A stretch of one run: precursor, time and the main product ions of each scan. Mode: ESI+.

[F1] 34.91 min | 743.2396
#m/z|Intensität
487.441|214
512.409|205
570.648|207
611.332|257
645.577|383
655.504|253
684.416|228
685.477|314
687.379|235
697.505|397
698.483|1000
724.818|324
725.636|688
726.514|404

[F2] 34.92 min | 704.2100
#m/z|Intensität
297.098|86
356.136|139
371.226|156
372.108|189
373.118|236
429.182|168
431.062|318
445.200|248
446.099|120
447.095|588
653.138|155
669.055|1000
685.746|109
686.637|234

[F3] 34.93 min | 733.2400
#m/z|Intensität
357.140|350
358.044|295
371.119|325
372.095|446
373.182|471
374.077|431
430.077|645
431.100|812
432.103|996
445.125|260
446.105|608
447.133|817
448.109|977
670.121|1000

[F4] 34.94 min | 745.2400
#m/z|Intensität
184.203|217
447.782|160
490.057|303
579.267|159
604.717|200
613.068|155
646.760|158
647.539|223
660.382|206
685.578|366
689.358|161
700.406|165
726.740|653
727.737|1000

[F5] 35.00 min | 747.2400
#m/z|Intensität
183.991|1000
184.939|74
367.259|82
463.292|103
603.728|75
604.615|182
606.503|102
649.616|352
687.211|77
687.901|120
711.679|72
728.706|125
729.639|366
730.593|155

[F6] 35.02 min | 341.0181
#m/z|Intensität
91.058|30
324.987|924
341.018|1000

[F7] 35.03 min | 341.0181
#m/z|Intensität
267.224|66
281.284|127
282.935|65
284.214|55
285.237|98
295.243|63
299.222|62
305.249|367
306.203|91
322.177|162
323.253|787
324.112|86
324.969|1000
325.993|205

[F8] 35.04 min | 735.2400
#m/z|Intensität
184.047|237
357.015|279
373.049|352
374.094|498
375.059|267
431.055|404
432.074|635
433.091|523
434.104|437
447.147|413
448.107|859
449.151|482
450.091|454
672.065|1000

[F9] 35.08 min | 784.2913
#m/z|Intensität
207.995|166
364.224|582
371.251|189
403.399|193
421.307|1000
429.170|216
599.541|526
643.637|727
667.163|323
697.558|161
748.386|651
765.682|313
766.564|699
767.644|171

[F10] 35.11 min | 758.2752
#m/z|Intensität
149.045|494
184.073|1000
221.084|223
225.043|182
239.093|96
281.052|494
285.009|115
299.062|596
341.018|262
344.976|152
355.070|309
359.029|433
415.037|323
429.086|83

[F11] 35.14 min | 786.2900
#m/z|Intensität
364.418|120
421.667|124
422.400|258
446.992|147
601.682|1000
645.621|349
669.325|158
688.815|215
728.398|131
742.727|247
748.605|175
750.474|185
767.778|466
768.685|693

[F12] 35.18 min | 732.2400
#m/z|Intensität
355.111|276
356.042|204
357.033|455
371.088|436
372.080|290
373.088|558
429.086|380
430.112|421
431.062|983
445.122|461
446.150|334
447.141|1000
521.177|179
669.152|635

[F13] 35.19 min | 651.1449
#m/z|Intensität
221.085|324
281.201|313
341.417|293
355.163|388
429.140|338
445.314|570
588.663|278
591.140|269
595.287|998
605.649|514
615.080|338
632.606|356
633.469|1000
634.928|243

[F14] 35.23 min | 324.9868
#m/z|Intensität
137.112|69
193.119|85
251.278|92
265.196|156
266.329|72
267.221|116
279.219|215
280.273|125
281.109|96
284.172|80
289.222|131
306.146|148
307.300|1000
308.253|159

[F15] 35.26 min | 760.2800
#m/z|Intensität
184.033|321
281.113|1000
282.153|394
283.109|326
355.191|538
371.181|437
429.124|326
431.203|496
503.149|424
505.172|842
575.608|442
741.848|374
742.692|541
743.673|279

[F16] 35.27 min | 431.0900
#m/z|Intensität
98.984|361
149.045|384
151.042|153
167.056|81
208.953|54
225.043|47
326.986|58
341.018|126
342.019|98
343.016|589
359.029|171
360.029|163
361.027|1000
431.088|67

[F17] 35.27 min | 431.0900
#m/z|Intensität
318.920|38
320.890|86
341.025|148
342.020|163
343.010|1000
361.105|27
414.965|21

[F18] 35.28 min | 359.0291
#m/z|Intensität
140.817|70
144.064|84
160.999|62
259.253|80
268.999|116
270.993|132
287.006|806
288.008|349
289.004|1000
352.084|68

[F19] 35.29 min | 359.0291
#m/z|Intensität
201.181|141
268.930|845
269.962|313
271.068|721
289.039|137
296.118|396
298.931|250
301.094|156
313.252|362
314.183|1000
323.231|251
341.017|919
342.060|413
343.109|313

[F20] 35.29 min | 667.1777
#m/z|Intensität
90.044|58
95.939|45
148.844|43
213.861|36
304.003|43
325.970|47
335.176|47
400.239|43
510.187|144
511.188|216
595.213|52
622.313|101
623.317|1000

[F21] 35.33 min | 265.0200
#m/z|Intensität
109.100|60
123.075|93
149.041|76
154.845|71
177.155|109
187.173|63
195.135|95
205.056|76
207.103|116
229.203|173
237.204|76
247.180|1000
248.142|84
255.063|88

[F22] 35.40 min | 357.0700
#m/z|Intensität
266.998|12
268.996|55
270.975|15
285.010|102
286.010|65
287.007|391
341.037|15
357.068|1000

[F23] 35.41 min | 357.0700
#m/z|Intensität
113.142|37
115.070|58
133.111|31
227.118|25
245.144|148
266.955|241
268.059|159
268.950|1000
269.942|51
285.068|26
287.076|75
312.222|33
339.305|69
341.107|82

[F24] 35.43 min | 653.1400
#m/z|Intensität
184.062|208
391.252|179
414.995|369
431.222|163
445.280|130
447.284|756
589.788|200
594.698|163
597.365|859
608.663|238
634.598|128
635.499|662
636.524|284
637.198|1000

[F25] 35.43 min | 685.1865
#m/z|Intensität
149.045|780
221.084|461
222.085|226
225.043|490
239.095|215
285.010|451
286.009|223
299.062|210
341.018|624
342.018|569
355.070|275
356.070|267
359.028|821
360.029|1000

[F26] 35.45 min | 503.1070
#m/z|Intensität
147.066|53
149.045|1000
167.056|185
221.085|172
239.095|87
281.051|582
299.062|766
326.966|117
339.150|27
341.019|95
344.977|458
359.029|185
400.360|39
415.037|395

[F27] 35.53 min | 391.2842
#m/z|Intensität
113.036|334
148.928|875
166.982|189
233.098|20
260.962|221
279.074|1000
279.915|31
288.951|22
373.249|66

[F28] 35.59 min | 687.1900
#m/z|Intensität
342.074|146
343.070|131
355.022|399
356.096|432
371.147|275
372.153|184
429.177|217
430.039|483
431.065|880
432.062|1000
589.466|209
627.138|130
668.590|176
669.659|310

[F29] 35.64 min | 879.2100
#m/z|Intensität
283.020|134
574.591|74
577.341|71
619.508|1000
620.390|69
693.521|200
694.620|127
791.414|150
792.585|210
819.510|157
823.715|61
842.905|92
860.706|127
861.775|142

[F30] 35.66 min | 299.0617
#m/z|Intensität
169.068|42
198.999|165
221.159|42
239.083|244
243.028|55
253.256|72
254.154|52
255.126|57
256.926|128
263.259|228
271.189|98
281.150|477
282.186|184
283.072|1000

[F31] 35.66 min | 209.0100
#m/z|Intensität
107.086|159
109.101|144
121.101|118
135.117|227
149.133|222
163.112|196
167.005|130
185.983|150
191.003|150
191.108|225
191.143|222
191.179|204
192.979|283
209.012|1000

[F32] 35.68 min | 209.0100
#m/z|Intensität
121.139|43
135.097|71
149.076|200
151.097|63
153.189|45
163.122|43
167.088|171
173.083|50
181.226|40
191.125|711
191.988|78
192.988|1000
193.858|46
195.069|45

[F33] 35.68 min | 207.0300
#m/z|Intensität
125.071|1000
147.118|24
164.930|94
189.164|36
192.980|25
207.033|617

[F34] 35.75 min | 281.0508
#m/z|Intensität
105.000|79
111.145|44
127.157|56
163.072|46
203.230|56
207.109|131
207.843|47
221.029|476
223.158|117
235.112|139
239.176|93
245.279|232
263.108|1000
263.987|154

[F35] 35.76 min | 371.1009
#m/z|Intensität
116.968|248
118.984|22
159.015|27
192.897|24
195.036|1000
266.999|30
268.950|87
285.010|211
310.997|65
329.008|51
353.045|21
355.070|113

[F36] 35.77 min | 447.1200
#m/z|Intensität
149.024|210
149.045|296
156.862|57
342.014|92
343.016|691
359.030|193
360.028|142
361.027|1000
431.092|104
444.700|66

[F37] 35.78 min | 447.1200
#m/z|Intensität
99.133|32
141.050|163
289.055|208
307.204|70
343.040|51
428.668|21
429.524|46
431.025|1000
431.719|42

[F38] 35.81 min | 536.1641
#m/z|Intensität
147.066|39
149.045|655
167.056|158
221.084|122
223.064|87
225.043|85
239.095|55
281.052|729
299.062|1000
326.966|80
341.018|86
344.977|353
359.029|118
415.037|122

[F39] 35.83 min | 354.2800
#m/z|Intensität
103.076|1000
119.070|49
163.133|52
266.999|80
268.979|24
285.010|535

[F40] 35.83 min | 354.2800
#m/z|Intensität
103.021|1000
175.066|688
266.971|520
285.134|24
309.278|24
336.394|135
337.243|312
339.071|32

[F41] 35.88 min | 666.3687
#m/z|Intensität
215.142|36
223.052|42
271.206|65
279.114|114
335.177|96
433.154|65
453.123|82
509.185|420
565.248|129
621.310|1000

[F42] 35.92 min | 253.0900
#m/z|Intensität
125.124|44
151.146|45
169.034|54
192.955|197
195.050|735
196.051|41
197.152|74
207.159|86
209.078|38
211.064|587
211.789|67
217.126|211
235.133|1000
235.990|43

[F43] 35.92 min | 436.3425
#m/z|Intensität
96.958|38
98.984|350
100.112|710
112.974|30
112.979|29
129.919|35
149.023|215
188.203|32
212.109|55
216.222|34
307.703|32
324.232|1000
417.093|48

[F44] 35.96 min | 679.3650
#m/z|Intensität
184.022|436
321.210|85
343.154|92
494.418|157
519.546|83
549.324|149
564.425|102
615.814|92
616.459|128
619.467|144
621.520|186
634.642|179
661.418|1000
662.543|660

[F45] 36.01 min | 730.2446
#m/z|Intensität
207.065|74
223.013|191
281.056|145
296.989|196
341.073|56
355.138|413
371.081|630
429.062|1000
445.084|964
445.967|42
519.125|130
651.174|52
666.599|107
667.211|379

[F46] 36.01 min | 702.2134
#m/z|Intensität
223.015|206
281.122|102
297.128|138
314.979|77
355.124|289
371.133|581
429.221|710
445.107|964
463.188|89
519.230|73
651.132|148
667.055|1000
684.220|139
685.118|59

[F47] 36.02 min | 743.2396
#m/z|Intensität
431.397|226
433.332|225
459.296|358
547.391|195
549.637|197
571.564|393
601.470|288
602.312|407
603.751|220
661.542|420
669.836|187
684.766|667
707.579|211
725.503|1000

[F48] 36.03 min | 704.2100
#m/z|Intensität
223.066|119
355.063|233
371.210|165
372.166|209
373.209|206
429.135|132
431.095|229
445.405|92
447.192|634
653.099|138
668.004|236
669.114|1000
687.032|295
695.685|119

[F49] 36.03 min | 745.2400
#m/z|Intensität
184.052|428
505.522|183
609.208|229
613.507|272
631.633|213
644.849|273
647.624|233
681.622|387
685.534|456
686.438|208
687.777|250
726.599|664
727.593|1000
728.538|563

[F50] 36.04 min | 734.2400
#m/z|Intensität
184.078|635
357.039|517
372.100|312
373.159|367
374.130|342
375.116|364
431.055|861
432.077|578
433.124|831
446.171|331
447.129|1000
448.110|570
449.136|634
671.294|605

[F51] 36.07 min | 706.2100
#m/z|Intensität
184.033|469
373.213|238
375.069|242
433.181|439
447.247|289
521.489|279
643.446|256
649.093|223
661.575|662
669.785|232
671.264|672
687.382|219
688.532|1000
689.601|229

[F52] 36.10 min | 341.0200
#m/z|Intensität
209.078|8
284.295|16
285.010|12
285.279|8
324.987|209
341.018|1000

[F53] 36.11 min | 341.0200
#m/z|Intensität
123.035|101
151.189|86
209.153|132
267.204|89
281.211|595
285.195|166
296.272|125
297.245|128
299.339|241
305.276|201
323.255|1000
324.218|241
325.027|431
326.050|407

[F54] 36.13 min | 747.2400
#m/z|Intensität
184.003|1000
463.392|83
547.564|82
562.460|82
604.651|81
627.577|67
649.672|253
673.473|68
686.864|93
687.566|245
711.719|82
728.738|211
729.635|548
730.426|131

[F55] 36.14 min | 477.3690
#m/z|Intensität
93.998|253
101.857|223
109.101|499
113.953|268
170.088|267
186.855|229
358.843|538
386.451|254
417.858|1000

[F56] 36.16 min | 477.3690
#m/z|Intensität
197.038|80
239.168|104
393.215|78
401.315|83
403.346|244
415.305|85
417.380|132
418.336|102
419.269|175
431.432|215
432.331|832
459.389|1000
460.271|542
468.569|76

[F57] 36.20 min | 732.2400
#m/z|Intensität
223.049|191
355.108|261
357.081|446
371.095|400
372.198|319
373.183|458
429.127|531
430.121|546
431.093|933
445.077|424
446.127|340
447.146|1000
653.222|247
669.167|790

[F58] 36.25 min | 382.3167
#m/z|Intensität
103.002|1000
175.063|639
283.079|37
285.026|25
307.266|24
308.276|32
309.241|28
322.103|47
336.411|50
337.316|323
346.390|32
347.285|39
364.318|368
365.279|147

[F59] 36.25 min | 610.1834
#m/z|Intensität
149.045|161
167.055|37
221.084|253
225.043|25
239.095|118
266.999|29
281.051|132
285.010|296
299.062|197
344.977|41
355.070|1000
400.985|98
415.037|82
418.996|65

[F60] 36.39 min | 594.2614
#m/z|Intensität
357.103|38
399.063|87
429.096|289
447.058|378
487.282|44
488.532|200
489.163|1000
490.144|44
496.517|53
531.532|49
534.215|71
549.575|100
576.467|118
577.398|70

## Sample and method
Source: Mus musculus
Acquired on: LTQ Orbitrap Velos
Method: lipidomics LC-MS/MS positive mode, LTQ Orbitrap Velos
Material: lung
Time: 4 days
Project: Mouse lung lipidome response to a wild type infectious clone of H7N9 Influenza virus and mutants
